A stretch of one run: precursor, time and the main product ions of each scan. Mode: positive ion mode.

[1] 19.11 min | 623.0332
idx	Ion m/z	rel. int.
1	623.032	100
2	559.023	5
3	558.016	27
4	541.013	11
5	540.006	78
6	477.989	27
7	475.992	15
8	457.982	6
9	455.986	12
10	415.967	8
11	413.978	12
12	393.971	19
13	391.972	4
14	353.958	6
15	351.960	5
16	331.952	7
17	287.949	5
18	269.933	4

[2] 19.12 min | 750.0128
idx	Ion m/z	rel. int.
1	750.012	43
2	748.032	24
3	747.538	28
4	377.222	12
5	341.341	19
6	327.198	14
7	283.174	20
8	265.162	16
9	221.138	39
10	210.116	25
11	199.124	14
12	188.104	23
13	178.117	16
14	177.112	76
15	175.096	13
16	166.089	30
17	144.078	14
18	133.086	100

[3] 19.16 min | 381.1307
idx	Ion m/z	rel. int.
1	381.130	100
2	338.236	2
3	337.234	3
4	336.386	2
5	336.227	5
6	321.156	2
7	310.231	2
8	291.173	7
9	234.114	8
10	197.112	2
11	185.088	2
12	182.116	4
13	180.102	2
14	179.061	3
15	178.122	2
16	178.088	3
17	177.136	2
18	125.106	2

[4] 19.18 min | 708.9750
idx	Ion m/z	rel. int.
1	708.966	100
2	706.482	7
3	705.983	12
4	528.417	8
5	421.241	9
6	377.216	14
7	366.138	8
8	365.136	20
9	337.105	15
10	221.135	11
11	210.117	8
12	188.104	14
13	178.115	7
14	177.114	27
15	166.094	8
16	144.077	7
17	133.086	52
18	108.086	7

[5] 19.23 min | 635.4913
idx	Ion m/z	rel. int.
1	633.495	10
2	633.430	30
3	365.134	9
4	337.231	9
5	337.104	59
6	323.176	8
7	322.233	11
8	321.244	15
9	319.220	32
10	311.298	20
11	291.211	13
12	233.173	11
13	231.194	28
14	184.072	11
15	174.156	9
16	173.152	100
17	133.089	11
18	115.113	47

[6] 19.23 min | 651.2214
idx	Ion m/z	rel. int.
1	649.419	3
2	639.372	2
3	397.258	2
4	371.246	5
5	338.108	19
6	337.242	5
7	337.103	100
8	336.223	2
9	334.209	2
10	323.297	4
11	312.300	4
12	311.293	20
13	293.214	2
14	281.156	2
15	263.125	2
16	219.124	2
17	149.059	3
18	109.100	2

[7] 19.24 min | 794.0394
idx	Ion m/z	rel. int.
1	794.042	58
2	792.056	24
3	791.569	31
4	421.245	17
5	341.338	20
6	336.256	17
7	333.188	13
8	283.175	34
9	232.131	20
10	221.140	46
11	210.116	23
12	199.123	12
13	188.105	23
14	177.112	94
15	175.095	17
16	166.091	32
17	144.075	33
18	133.086	100

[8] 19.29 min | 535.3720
idx	Ion m/z	rel. int.
1	525.284	25
2	481.267	19
3	463.251	20
4	457.318	17
5	421.239	22
6	419.225	13
7	391.199	14
8	377.211	37
9	337.112	13
10	333.187	26
11	283.179	28
12	221.139	26
13	210.118	16
14	188.102	17
15	177.113	100
16	166.091	18
17	144.077	26
18	133.086	66

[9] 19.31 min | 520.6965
idx	Ion m/z	rel. int.
1	501.343	24
2	499.356	18
3	443.297	19
4	422.242	18
5	421.238	31
6	419.226	20
7	394.206	17
8	377.210	43
9	331.171	20
10	289.161	27
11	283.177	22
12	235.130	27
13	210.120	21
14	177.113	75
15	169.191	17
16	146.091	17
17	144.073	26
18	133.086	100

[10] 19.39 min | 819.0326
idx	Ion m/z	rel. int.
1	819.031	100
2	817.055	13
3	816.553	24
4	816.050	16
5	808.041	4
6	333.184	5
7	314.245	3
8	283.172	6
9	254.142	4
10	232.126	7
11	221.140	8
12	210.115	6
13	188.104	14
14	177.113	9
15	166.091	10
16	144.078	11
17	133.086	20
18	117.091	5

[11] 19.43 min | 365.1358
idx	Ion m/z	rel. int.
1	365.135	100
2	341.688	8
3	329.246	5
4	322.242	10
5	307.153	5
6	248.891	6
7	243.154	5
8	243.094	6
9	237.084	5
10	223.135	7
11	221.229	5
12	192.142	6
13	179.107	7
14	179.072	6
15	144.066	7
16	139.074	7
17	109.103	6
18	105.070	13

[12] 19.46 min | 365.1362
idx	Ion m/z	rel. int.
1	365.138	100
2	347.174	5
3	321.171	4
4	306.125	8
5	291.187	4
6	285.701	7
7	284.144	4
8	265.109	8
9	245.076	6
10	243.093	9
11	235.160	5
12	219.098	4
13	215.081	6
14	191.059	5
15	168.124	4
16	153.053	5
17	124.082	4
18	121.059	4

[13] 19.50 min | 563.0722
idx	Ion m/z	rel. int.
1	421.245	17
2	377.216	28
3	349.183	14
4	327.335	13
5	327.199	13
6	310.309	14
7	283.177	22
8	282.277	28
9	221.137	25
10	219.124	12
11	210.118	14
12	188.105	40
13	177.112	86
14	166.091	23
15	146.095	15
16	144.076	17
17	133.086	100
18	124.082	13

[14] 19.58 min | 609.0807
idx	Ion m/z	rel. int.
1	569.318	13
2	513.379	16
3	421.239	32
4	377.215	28
5	333.192	20
6	309.191	16
7	283.177	31
8	243.121	14
9	232.132	21
10	221.139	25
11	210.119	37
12	188.103	27
13	177.113	57
14	175.092	16
15	166.089	25
16	144.077	46
17	134.089	15
18	133.087	100

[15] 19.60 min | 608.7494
idx	Ion m/z	rel. int.
1	421.246	20
2	377.215	27
3	333.189	17
4	327.204	17
5	283.174	36
6	276.156	14
7	254.143	13
8	221.136	24
9	210.118	11
10	188.104	32
11	177.112	72
12	166.091	26
13	146.093	15
14	144.077	49
15	134.092	14
16	133.086	100
17	117.091	17
18	102.067	24

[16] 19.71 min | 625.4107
idx	Ion m/z	rel. int.
1	623.034	38
2	622.030	100
3	613.342	3
4	558.014	3
5	540.005	8
6	463.253	3
7	421.243	4
8	377.214	6
9	333.187	5
10	283.176	7
11	221.138	5
12	210.119	6
13	188.103	11
14	177.112	16
15	175.098	5
16	166.091	9
17	144.076	5
18	133.086	17

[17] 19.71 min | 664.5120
idx	Ion m/z	rel. int.
1	487.324	7
2	387.269	7
3	371.245	10
4	365.135	7
5	291.218	8
6	289.232	7
7	255.154	5
8	233.175	31
9	231.196	32
10	214.156	7
11	185.136	14
12	175.135	11
13	174.156	17
14	173.153	100
15	159.136	5
16	117.091	24
17	115.111	21
18	115.077	7

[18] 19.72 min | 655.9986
idx	Ion m/z	rel. int.
1	653.472	10
2	429.283	11
3	411.357	11
4	371.240	18
5	339.151	9
6	339.104	10
7	320.230	9
8	289.238	16
9	262.257	10
10	233.176	39
11	231.194	30
12	175.133	29
13	174.155	8
14	173.152	100
15	159.135	19
16	149.057	8
17	117.093	42
18	115.113	42

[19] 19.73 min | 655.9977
idx	Ion m/z	rel. int.
1	597.711	8
2	487.330	11
3	429.286	8
4	387.269	9
5	371.240	9
6	338.119	9
7	337.101	29
8	321.237	13
9	280.262	11
10	233.172	19
11	231.196	26
12	175.133	16
13	174.156	14
14	173.154	100
15	133.084	13
16	117.091	46
17	115.112	13
18	99.079	9

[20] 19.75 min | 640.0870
idx	Ion m/z	rel. int.
1	421.240	39
2	393.202	14
3	377.216	23
4	333.187	19
5	309.192	19
6	289.158	16
7	283.176	36
8	232.127	35
9	221.140	49
10	210.118	43
11	188.104	64
12	178.117	16
13	177.112	89
14	166.090	43
15	144.078	22
16	133.086	100
17	124.083	14
18	111.120	16

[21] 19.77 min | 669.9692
idx	Ion m/z	rel. int.
1	669.967	100
2	667.495	2
3	487.329	2
4	429.282	5
5	371.239	3
6	369.261	2
7	311.223	3
8	289.236	2
9	243.177	4
10	233.174	3
11	232.198	2
12	231.196	11
13	214.152	3
14	185.135	7
15	175.131	3
16	173.153	23
17	117.090	3
18	115.112	9

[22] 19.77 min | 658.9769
idx	Ion m/z	rel. int.
1	657.075	9
2	656.751	17
3	656.415	27
4	656.081	34
5	642.081	6
6	641.730	8
7	641.391	9
8	445.328	7
9	429.282	10
10	371.239	6
11	289.235	8
12	233.173	20
13	231.194	22
14	175.133	16
15	174.160	6
16	173.154	100
17	117.091	23
18	115.112	31

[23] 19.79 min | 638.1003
idx	Ion m/z	rel. int.
1	613.339	18
2	421.238	22
3	419.225	22
4	377.217	25
5	375.196	20
6	341.337	16
7	337.107	21
8	333.190	25
9	283.173	35
10	254.142	27
11	221.134	32
12	210.117	26
13	188.103	40
14	177.114	100
15	166.089	44
16	144.078	24
17	133.087	76
18	102.068	22

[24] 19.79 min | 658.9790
idx	Ion m/z	rel. int.
1	657.449	9
2	657.086	11
3	656.748	29
4	656.406	46
5	656.076	45
6	642.069	9
7	641.729	18
8	429.279	10
9	369.260	10
10	289.237	8
11	233.177	17
12	231.192	20
13	214.154	11
14	175.132	13
15	174.156	14
16	173.153	100
17	117.090	22
18	115.113	24

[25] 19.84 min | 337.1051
idx	Ion m/z	rel. int.
1	337.105	100
2	335.219	16
3	296.328	10
4	294.169	9
5	291.205	8
6	279.150	7
7	246.151	7
8	241.038	7
9	208.122	9
10	206.186	10
11	186.061	8
12	177.160	7
13	149.133	19
14	149.079	8
15	125.096	9
16	121.102	17
17	111.082	8
18	107.086	9

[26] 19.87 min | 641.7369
idx	Ion m/z	rel. int.
1	641.735	100
2	613.335	7
3	507.288	5
4	421.240	8
5	377.211	7
6	375.198	8
7	333.188	9
8	309.192	5
9	283.176	9
10	261.137	7
11	232.134	21
12	210.116	7
13	188.103	23
14	177.109	11
15	166.091	14
16	144.081	9
17	133.085	24
18	131.072	6

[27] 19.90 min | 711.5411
idx	Ion m/z	rel. int.
1	711.537	100
2	709.462	2
3	708.475	2
4	657.408	2
5	656.422	3
6	656.074	2
7	529.483	2
8	528.459	2
9	430.291	2
10	429.289	3
11	365.126	3
12	324.295	4
13	323.289	2
14	223.093	2
15	221.106	2
16	177.111	2
17	173.147	2
18	151.072	2

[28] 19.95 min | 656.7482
idx	Ion m/z	rel. int.
1	656.750	100
2	586.416	13
3	471.335	10
4	421.234	15
5	419.225	7
6	377.216	17
7	333.184	17
8	289.166	7
9	283.178	9
10	232.127	8
11	221.137	10
12	210.113	18
13	199.097	8
14	188.100	20
15	177.114	14
16	166.088	21
17	144.077	22
18	133.087	27

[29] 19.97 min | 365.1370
idx	Ion m/z	rel. int.
1	365.136	100
2	363.169	7
3	306.212	5
4	291.179	6
5	285.297	6
6	284.297	20
7	265.130	4
8	253.032	5
9	251.127	6
10	235.093	5
11	191.093	4
12	179.068	7
13	163.078	5
14	158.966	5
15	124.045	5
16	111.073	4
17	105.032	4

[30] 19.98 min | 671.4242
idx	Ion m/z	rel. int.
1	671.425	100
2	669.469	91
3	615.422	12
4	465.266	8
5	421.228	9
6	419.217	9
7	377.211	11
8	358.270	8
9	331.174	12
10	254.141	10
11	232.127	17
12	221.139	15
13	210.118	14
14	188.107	23
15	177.112	37
16	166.090	20
17	144.076	9
18	133.088	13

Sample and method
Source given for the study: Colostethus panamansis
Mass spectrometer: maXis
Medium: R2A broth
Setting: ventral skin
Extract: ethyl acetate
Data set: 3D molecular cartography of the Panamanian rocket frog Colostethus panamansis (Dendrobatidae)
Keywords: Colostethus panamansis, 3D molecular cartography, skin-associated bacteria
Accession: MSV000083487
